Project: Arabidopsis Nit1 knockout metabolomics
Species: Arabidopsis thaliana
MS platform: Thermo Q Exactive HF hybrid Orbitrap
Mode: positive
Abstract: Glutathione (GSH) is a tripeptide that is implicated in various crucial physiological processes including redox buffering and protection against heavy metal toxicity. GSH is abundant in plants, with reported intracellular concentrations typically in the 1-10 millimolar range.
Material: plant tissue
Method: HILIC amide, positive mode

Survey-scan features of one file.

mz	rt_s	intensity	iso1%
253.0493	415	2.1e6	-
307.0792	416	2.3e6	12
392.0748	417	2.0e6	16
354.1186	417	1.2e6	-
430.0306	417	1.1e6	-
254.0433	418	1.9e6	12
123.9279	418	3.0e6	-
79.9898	418	1.3e6	-
208.8894	418	1.1e6	-
122.9285	418	2.2e6	-
126.9209	418	1.8e6	-
240.0821	418	1.4e6	-
391.1270	418	1.3e6	10
124.9282	419	1.3e6	-
127.1428	420	3.0e6	-
626.6934	420	5.3e6	10
294.8435	420	4.9e6	-
710.6551	420	3.3e6	-
794.6161	420	2.2e6	45
712.6533	420	2.2e6	14
546.7284	420	2.0e6	-
462.7665	420	2.0e6	-
72.7102	420	1.7e6	-
878.5774	420	1.5e6	42
378.8049	420	1.1e6	-
72.7115	420	1.1e6	-
210.8824	421	1.8e6	-
188.0508	421	1.8e6	-
234.1257	421	1.7e6	-
184.0195	422	1.6e6	-
207.1421	422	6.9e6	9
150.0949	422	3.1e6	7
100.0758	422	5.4e6	-
222.1967	422	2.2e6	-
321.0950	422	1.8e6	-
282.1780	422	1.5e6	-
164.0926	422	1.1e6	-
119.0898	423	6.5e6	9
217.1186	423	1.9e6	12
353.1712	423	1.9e6	22
261.1561	423	1.8e6	15
391.1271	423	1.3e6	-
126.1367	423	1.3e6	-
291.2343	423	1.2e6	-
133.1054	423	6.6e6	5
291.9754	423	2.0e6	-
441.1794	423	1.1e6	22
171.1130	424	1.7e6	-
130.0864	425	2.9e6	7
353.0638	425	1.3e6	20
146.0636	425	6.9e6	-
74.0965	425	3.9e6	-
392.0747	426	8.3e6	18
88.0758	426	7.1e6	-
207.0655	426	4.0e6	11
62.0603	426	2.8e6	-
430.0306	426	1.9e6	17
221.0924	426	1.6e6	14
332.1344	426	7.8e6	17
290.0640	426	2.1e6	12
202.1262	427	4.1e6	-
362.1351	427	1.3e6	16
194.1178	427	1.3e6	13
129.1215	427	1.2e6	-
146.1653	428	3.9e6	-
323.0565	428	1.4e6	13
74.0965	429	3.9e6	-
342.1413	429	3.9e6	15
380.0971	429	2.3e6	16
307.0794	429	1.6e6	11
180.0881	429	1.6e6	-
208.1811	430	2.1e6	11
129.1215	430	6.8e6	6
335.0742	430	1.7e6	-
252.2073	431	2.9e6	16
118.0864	431	9.6e6	-
146.0604	432	4.3e6	9
325.1398	432	2.8e6	21
793.3297	432	1.8e6	46
215.1023	432	1.2e6	10
576.2294	432	5.1e6	28
323.0565	432	4.6e6	9
329.1711	432	1.1e6	19
597.1587	432	1.8e6	27
381.1774	432	1.3e6	18
100.0758	433	6.4e6	-
386.1307	433	4.6e6	14
224.0776	433	4.0e6	9
146.0813	433	3.7e6	7
504.0435	433	1.3e6	16
541.9996	433	1.1e6	15
256.2022	434	2.5e6	16
303.1933	434	1.8e6	16
88.0758	434	6.6e6	-
255.0744	435	1.7e6	14
217.1185	435	7.3e6	10
282.1200	435	3.4e6	11
146.1653	436	3.4e6	-
393.0798	436	1.5e6	-
490.1925	436	1.5e6	24
88.0758	437	6.5e6	5
522.2009	437	4.3e6	30
578.2449	437	3.8e6	34
104.0530	437	1.8e6	-
188.1106	437	1.8e6	-
225.9703	437	1.5e6	-
340.1429	437	1.2e6	-
133.0320	437	4.8e6	-
267.1109	437	1.6e6	-
137.0788	437	5.5e6	-
118.0686	438	7.2e6	7
422.1661	438	5.0e6	21
158.0612	438	4.6e6	4
439.2191	438	3.3e6	22
300.1657	438	2.5e6	8
255.0978	438	5.6e6	12
305.1210	438	4.0e6	11
279.1109	438	2.6e6	14
123.0554	438	2.2e6	-
578.2087	438	1.2e6	-
201.1713	438	1.2e6	-
250.1474	439	4.1e6	10
203.1029	439	1.8e6	-
158.0272	440	3.6e6	8
225.0759	440	2.8e6	8
409.1110	440	2.4e6	20
288.1041	440	2.1e6	-
432.1869	440	2.0e6	17
207.0653	440	1.7e6	-
246.1338	440	5.4e6	12
134.0813	440	1.1e6	-
386.1516	440	1.1e6	8
309.0408	441	6.7e6	11
244.2135	441	6.8e6	13
74.0965	442	4.2e6	-
443.0955	442	1.9e6	22
247.0792	442	1.5e6	-
375.0925	442	4.1e6	15
413.0485	442	1.9e6	16
181.0585	443	5.4e6	8
380.0778	443	4.7e6	16
260.0534	443	9.4e6	9
141.0660	443	8.3e6	6
492.1483	443	6.6e6	22
284.0898	443	4.4e6	10
146.1653	443	3.3e6	-
160.0969	443	1.8e6	-
116.0707	443	1.5e6	-
476.1743	443	1.5e6	21
379.0827	443	1.4e6	-
351.1412	443	1.1e6	-
215.1024	444	2.4e6	14
253.0588	444	8.3e6	8
212.1760	444	3.6e6	12
237.0847	444	1.3e6	-
198.0974	445	3.8e6	-
350.0864	445	3.5e6	13
180.0868	446	7.2e6	6
359.0854	446	2.9e6	12
553.1800	446	2.1e6	30
85.0285	446	1.8e6	-
127.0391	446	1.5e6	7
84.0445	446	1.1e6	-
200.0322	447	1.8e6	-
201.1712	447	5.9e6	12
72.0445	447	4.0e6	-
74.0965	447	3.9e6	-
145.0497	447	2.4e6	-
337.0895	447	2.3e6	14
244.0795	447	1.7e6	6
249.0373	447	1.5e6	-
274.0124	447	4.8e6	7
289.9864	447	3.7e6	8
236.0566	447	2.5e6	-
525.1951	447	1.6e6	32
397.1659	447	1.4e6	15
134.0813	447	1.3e6	-
100.0759	448	5.1e6	-
286.1500	448	2.5e6	13
118.0865	449	3.9e6	-
184.0485	449	1.6e6	-
85.0285	449	1.5e6	-
217.0508	449	3.9e6	9
147.0896	449	3.8e6	-
314.1449	449	3.5e6	12
230.1390	449	1.9e6	6
234.0200	449	1.9e6	-
86.0602	449	1.7e6	-
349.0900	449	1.6e6	-
128.0820	449	1.5e6	-
118.0653	449	1.5e6	-
430.1479	449	1.5e6	25
342.1764	449	1.1e6	-
527.9838	449	2.2e6	-
394.2012	449	1.5e6	18
242.0427	449	1.3e6	-
512.0097	449	1.1e6	-
277.1220	450	2.4e6	13
115.0867	450	2.2e6	-
328.1394	451	6.6e6	15
